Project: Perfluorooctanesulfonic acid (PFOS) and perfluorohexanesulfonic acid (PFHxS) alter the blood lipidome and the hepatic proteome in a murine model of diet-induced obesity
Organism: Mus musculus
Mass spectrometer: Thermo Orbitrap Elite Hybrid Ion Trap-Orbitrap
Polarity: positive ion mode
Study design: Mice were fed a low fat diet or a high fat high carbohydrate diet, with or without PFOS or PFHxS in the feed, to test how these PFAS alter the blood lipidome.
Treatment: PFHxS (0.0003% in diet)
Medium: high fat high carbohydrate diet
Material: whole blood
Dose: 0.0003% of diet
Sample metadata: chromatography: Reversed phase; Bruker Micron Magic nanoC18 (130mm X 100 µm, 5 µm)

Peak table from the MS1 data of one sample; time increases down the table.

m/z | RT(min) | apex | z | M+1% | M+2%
640.632 | 50.25 | 1.6e4 | - | - | -
1296.362 | 50.31 | 3.2e4 | 1 | 89 | -
838.197 | 50.31 | 2.7e4 | - | - | -
749.496 | 50.38 | 2.8e4 | - | - | -
593.598 | 50.38 | 2.6e4 | - | - | -
1065.199 | 50.38 | 1.6e4 | - | - | -
563.164 | 50.44 | 3.0e4 | - | - | -
603.139 | 50.44 | 2.7e4 | - | - | -
692.138 | 50.44 | 2.5e4 | 1 | 68 | -
647.165 | 50.44 | 2.1e4 | - | - | -
384.041 | 50.44 | 1.4e4 | - | - | -
916.194 | 50.50 | 2.9e4 | - | - | -
815.535 | 50.50 | 1.9e4 | - | - | -
543.117 | 50.50 | 1.7e4 | - | - | -
452.076 | 50.56 | 2.4e4 | - | - | -
625.518 | 50.56 | 2.2e4 | - | - | -
551.503 | 50.56 | 1.5e4 | - | - | -
493.387 | 50.62 | 2.4e4 | - | - | -
443.105 | 50.62 | 1.4e4 | - | - | -
485.073 | 50.69 | 9.5e3 | - | - | -
603.175 | 50.82 | 2.9e4 | 1 | 40 | -
577.518 | 50.82 | 2.2e4 | - | - | -
570.546 | 50.82 | 1.7e4 | - | - | -
539.243 | 50.82 | 1.5e4 | - | - | -
557.151 | 50.82 | 1.2e4 | - | - | -
625.038 | 50.82 | 1.2e4 | - | - | -
689.230 | 50.82 | 1.0e4 | - | - | -
812.608 | 50.89 | 2.9e4 | - | - | -
686.182 | 50.89 | 2.7e4 | - | - | -
952.207 | 50.89 | 2.4e4 | - | - | -
835.603 | 50.89 | 2.3e4 | - | - | -
744.553 | 50.89 | 2.1e4 | - | - | -
772.622 | 50.89 | 2.1e4 | - | - | -
599.503 | 50.89 | 1.7e4 | - | - | -
721.486 | 50.89 | 1.5e4 | - | - | -
775.606 | 50.89 | 1.5e4 | - | - | -
732.554 | 50.89 | 1.4e4 | - | - | -
967.291 | 50.89 | 1.3e4 | - | - | -
626.522 | 51.02 | 8.7e3 | - | - | -
718.538 | 51.09 | 3.2e4 | 1 | 49 | -
603.534 | 51.09 | 1.3e4 | - | - | -
571.167 | 51.09 | 1.1e4 | - | - | -
806.261 | 51.09 | 1.1e4 | - | - | -
559.131 | 51.09 | 8.8e3 | - | - | -
720.590 | 51.15 | 3.5e4 | 1 | 47 | -
804.550 | 51.15 | 3.3e4 | 1 | 47 | -
788.616 | 51.15 | 3.0e4 | 1 | 48 | -
748.527 | 51.15 | 3.0e4 | 1 | 48 | -
834.600 | 51.15 | 2.9e4 | - | - | -
774.601 | 51.15 | 2.8e4 | - | - | -
832.582 | 51.15 | 2.8e4 | 1 | 53 | -
738.647 | 51.15 | 2.6e4 | 1 | 58 | -
788.519 | 51.15 | 2.5e4 | 1 | 53 | -
762.504 | 51.15 | 2.4e4 | 1 | 39 | -
725.556 | 51.15 | 1.9e4 | - | - | -
811.667 | 51.15 | 1.9e4 | 1 | 57 | -
806.567 | 51.15 | 1.7e4 | - | - | -
800.614 | 51.15 | 1.7e4 | - | - | -
812.540 | 51.15 | 1.6e4 | 1 | 56 | -
731.606 | 51.15 | 1.5e4 | - | - | -
596.222 | 51.15 | 1.5e4 | - | - | -
816.573 | 51.15 | 1.4e4 | - | - | -
798.563 | 51.15 | 1.3e4 | - | - | -
813.619 | 51.15 | 1.2e4 | - | - | -
917.162 | 51.15 | 1.2e4 | 1 | 88 | -
706.537 | 51.15 | 1.2e4 | - | - | -
745.557 | 51.15 | 1.1e4 | - | - | -
803.241 | 51.15 | 9.9e3 | - | - | -
774.565 | 51.15 | 9.2e3 | - | - | -
622.407 | 51.22 | 1.5e4 | - | - | -
814.686 | 51.28 | 6.1e3 | - | - | -
443.105 | 51.35 | 9.4e3 | - | - | -
578.521 | 51.35 | 7.8e3 | - | - | -
742.527 | 51.35 | 7.6e3 | - | - | -
807.570 | 51.35 | 6.6e3 | - | - | -
485.113 | 51.35 | 5.2e3 | - | - | -
542.321 | 51.41 | 2.9e4 | 1 | 30 | -
524.371 | 51.41 | 2.4e4 | - | - | -
544.339 | 51.41 | 1.6e4 | - | - | -
496.340 | 51.41 | 1.2e4 | - | - | -
623.411 | 51.41 | 6.3e3 | - | - | -
636.422 | 51.41 | 6.0e3 | - | - | -
582.103 | 51.41 | 4.9e3 | - | - | -
390.112 | 51.41 | 4.7e3 | - | - | -
516.306 | 51.48 | 8.2e3 | - | - | -
490.291 | 51.48 | 5.4e3 | - | - | -
606.376 | 51.48 | 5.4e3 | - | - | -
473.099 | 51.55 | 2.7e4 | 2 | 64 | -
395.367 | 51.62 | 3.5e4 | 1 | 25 | -
605.549 | 51.62 | 3.1e4 | 1 | 43 | -
468.308 | 51.62 | 2.5e4 | 1 | 22 | -
369.351 | 51.62 | 1.7e4 | 1 | 29 | -
373.104 | 51.62 | 9.2e3 | - | - | -
397.117 | 51.62 | 5.0e3 | - | - | -
391.591 | 51.62 | 4.8e3 | - | - | -
415.357 | 51.62 | 3.6e3 | - | - | -
570.425 | 51.62 | 3.6e3 | - | - | -
353.267 | 51.62 | 2.7e3 | - | - | -
385.379 | 51.69 | 3.2e4 | 1 | 21 | -
359.063 | 51.69 | 2.8e4 | - | - | -
383.331 | 51.69 | 7.5e3 | - | - | -
369.086 | 51.69 | 5.9e3 | - | - | -
391.092 | 51.69 | 5.3e3 | - | - | -
367.336 | 51.69 | 3.4e3 | - | - | -
364.261 | 51.77 | 6.6e3 | - | - | -
450.298 | 51.79 | 6.5e3 | - | - | -
371.162 | 51.83 | 4.9e3 | - | - | -
390.277 | 51.95 | 1.8e3 | - | - | -
509.174 | 51.98 | 1.4e3 | - | - | -
441.321 | 51.98 | 1.2e3 | - | - | -
526.328 | 52.06 | 2.7e3 | - | - | -
354.347 | 52.06 | 2.5e3 | - | - | -
568.337 | 52.06 | 1.3e3 | - | - | -
473.099 | 52.31 | 1.5e3 | - | - | -
361.273 | 52.31 | 1.4e3 | - | - | -
393.086 | 52.39 | 3.6e4 | 1 | 12 | -
471.130 | 52.39 | 1.2e4 | 1 | 21 | -
399.580 | 52.39 | 4.5e3 | 2 | 73 | -
493.113 | 52.39 | 1.3e3 | - | - | -
449.149 | 52.44 | 9.2e3 | 1 | 19 | -
377.091 | 52.44 | 4.7e3 | 1 | 16 | -
371.264 | 52.44 | 2.0e3 | - | - | -
386.399 | 52.44 | 1.5e3 | - | - | -
624.198 | 52.44 | 1.5e3 | - | - | -
601.518 | 52.44 | 1.2e3 | - | - | -
357.146 | 52.46 | 5.6e3 | - | - | -
465.250 | 52.46 | 2.6e3 | - | - | -
473.599 | 52.46 | 1.6e3 | - | - | -
601.087 | 52.46 | 1.2e3 | - | - | -
369.140 | 52.54 | 2.5e3 | - | - | -
608.355 | 52.54 | 1.6e3 | - | - | -
365.146 | 52.54 | 1.5e3 | - | - | -
507.121 | 52.56 | 3.0e3 | - | - | -
351.131 | 52.56 | 2.0e3 | - | - | -
410.168 | 52.56 | 1.8e3 | - | - | -
481.263 | 52.56 | 1.1e3 | - | - | -
420.188 | 52.56 | 1.1e3 | - | - | -
433.153 | 52.60 | 1.2e4 | 1 | 20 | -
495.128 | 52.60 | 7.5e3 | 1 | 25 | -
449.371 | 52.60 | 1.5e3 | - | - | -
598.060 | 52.60 | 1.2e3 | - | - | -
517.308 | 52.60 | 1.1e3 | - | - | -
476.313 | 52.64 | 1.1e4 | 1 | 23 | -
427.390 | 52.64 | 9.6e3 | 1 | 22 | -
361.031 | 52.64 | 1.8e3 | - | - | -
392.157 | 52.70 | 4.6e3 | 1 | 23 | -
387.193 | 52.70 | 4.4e3 | 1 | 21 | -
912.144 | 52.70 | 2.2e3 | - | - | -
406.173 | 52.70 | 1.9e3 | - | - | -
474.098 | 52.70 | 1.3e3 | - | - | -
399.769 | 52.70 | 1.1e3 | - | - | -
478.329 | 52.76 | 1.9e4 | 1 | 24 | -
625.084 | 52.76 | 2.1e3 | - | - | -
383.156 | 52.76 | 1.3e3 | - | - | -
599.253 | 52.76 | 1.2e3 | - | - | -
727.369 | 52.76 | 1.2e3 | - | - | -
489.111 | 52.83 | 1.6e4 | 1 | 20 | -
459.906 | 52.83 | 8.1e3 | - | - | -
627.533 | 52.83 | 3.8e3 | - | - | -
424.898 | 52.83 | 3.6e3 | - | - | -
597.059 | 52.83 | 2.8e3 | - | - | -
544.339 | 52.90 | 1.1e4 | - | - | -
506.360 | 52.90 | 7.4e3 | 1 | 33 | -
418.880 | 52.90 | 6.5e3 | - | - | -
436.890 | 52.90 | 4.7e3 | - | - | -
504.344 | 52.90 | 2.7e3 | 1 | 33 | -
408.909 | 52.90 | 1.7e3 | - | - | -
654.397 | 52.90 | 1.5e3 | - | - | -
379.161 | 52.90 | 1.1e3 | - | - | -
566.321 | 52.90 | 1.0e3 | - | - | -
464.314 | 52.96 | 6.2e3 | - | - | -
477.917 | 52.96 | 2.7e3 | - | - | -
618.375 | 52.96 | 2.0e3 | - | - | -
913.142 | 52.96 | 1.7e3 | - | - | -
656.318 | 52.96 | 1.6e3 | - | - | -
357.050 | 52.98 | 4.0e3 | 1 | 25 | -
911.144 | 52.98 | 3.1e3 | - | - | -
628.537 | 52.98 | 2.0e3 | - | - | -
689.558 | 52.98 | 1.2e3 | - | - | -
885.546 | 52.98 | 1.1e3 | - | - | -
622.370 | 53.01 | 2.1e3 | 1 | 51 | -
664.418 | 53.01 | 1.5e3 | - | - | -
554.854 | 53.01 | 1.4e3 | - | - | -
673.282 | 53.01 | 1.0e3 | - | - | -
604.537 | 53.03 | 4.3e3 | - | - | -
579.524 | 53.03 | 1.4e3 | - | - | -
483.248 | 53.03 | 1.4e3 | - | - | -
855.514 | 53.03 | 1.3e3 | - | - | -
805.263 | 53.03 | 1.2e3 | - | - | -
359.240 | 53.03 | 1.1e3 | - | - | -
504.306 | 53.08 | 2.9e3 | - | - | -
522.355 | 53.08 | 1.7e3 | - | - | -
859.529 | 53.08 | 1.7e3 | 1 | 56 | -
465.317 | 53.08 | 1.4e3 | - | - | -
494.932 | 53.08 | 1.2e3 | - | - | -
677.296 | 53.08 | 1.1e3 | - | - | -
435.308 | 53.13 | 1.2e3 | - | - | -
672.278 | 53.16 | 2.8e3 | - | - | -
358.071 | 53.16 | 2.1e3 | - | - | -
361.032 | 53.16 | 1.2e3 | - | - | -
